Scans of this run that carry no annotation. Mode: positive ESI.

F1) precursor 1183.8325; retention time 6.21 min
          mz  Rel. Int. %
=========================
    717.5957           10
    718.6106            5
    732.5557            4
    754.5468            3
    769.4732            3
    781.0421            5
    782.5739            6
    804.5443            4
    805.5438            3
    806.5616           14
    807.5651            9
    828.5529           16
    829.5492            9
   1183.8336          100

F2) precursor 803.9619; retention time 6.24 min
          mz  Rel. Int. %
=========================
    146.9816            3
    184.0735           71
    185.0766            7
    599.5002            5
    621.4823           53
    745.4754           54
    758.5646           14
    782.5634           99
    783.5670          100
    784.5703           29

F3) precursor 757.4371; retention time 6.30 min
          mz  Rel. Int. %
=========================
    125.0012            6
    184.0732          100
    185.0740            8
    502.3168            4
    575.4982            2

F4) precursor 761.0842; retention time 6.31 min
          mz  Rel. Int. %
=========================
     86.0977            2
    125.0002            5
    184.0739          100
    185.0767           36
    186.0778           19
    758.1418            4

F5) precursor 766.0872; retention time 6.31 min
          mz  Rel. Int. %
=========================
    184.0732           40
    328.2921            3
    341.2919            4
    579.5104            5
    579.5421           19
    580.5384           97
    581.5404           57
    582.5269            3
    623.5020           15
    624.5047          100
    625.4595            4
    625.5061           60
    758.5504            6
    758.5773            5

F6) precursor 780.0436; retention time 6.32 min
          mz  Rel. Int. %
=========================
    146.9828            2
    184.0731           51
    185.0763            6
    575.5006            6
    597.4854           22
    721.4761           30
    758.5649           72
    759.5681          100
    760.5712           53
    780.0389            3

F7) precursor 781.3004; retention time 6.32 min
          mz  Rel. Int. %
=========================
    146.9806           12
    184.0732           77
    575.4968            6
    576.5112           17
    597.4822           23
    598.4889           60
    621.4926            5
    721.4807           28
    722.4751          100
    758.5670           40
    759.5749           17
    760.5612           19
    761.5739           10
    779.0449            5

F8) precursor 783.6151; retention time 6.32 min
          mz  Rel. Int. %
=========================
     86.0983            2
    125.0001            7
    184.0735          100
    185.0762           38
    496.3407            2
    497.3419            2
    781.0605           13

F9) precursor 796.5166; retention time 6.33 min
          mz  Rel. Int. %
=========================
    162.9559            9
    184.0736           81
    526.3170            4
    613.4662           11
    737.4531          100
    737.5034            8
    759.5739           12
    782.5363            8
    782.5975            7
    783.5778            4
    793.9316            4

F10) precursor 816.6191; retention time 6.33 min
          mz  Rel. Int. %
=========================
    184.0732           15
    758.5656          100
    816.6207           14

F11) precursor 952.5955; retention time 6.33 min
          mz  Rel. Int. %
=========================
    184.0731           10
    758.5657          100
    952.5945           20

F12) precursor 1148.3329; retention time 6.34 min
          mz  Rel. Int. %
=========================
    184.0734            7
    597.4828            5
    721.4750            5
    758.5680           74
    759.5701            8
    780.5491          100
    781.5534           13
   1148.3304           17

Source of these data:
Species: Homo sapiens
Clinical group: healthy control
Material: fasted plasma
Method: positive mode QTOF
Dataset: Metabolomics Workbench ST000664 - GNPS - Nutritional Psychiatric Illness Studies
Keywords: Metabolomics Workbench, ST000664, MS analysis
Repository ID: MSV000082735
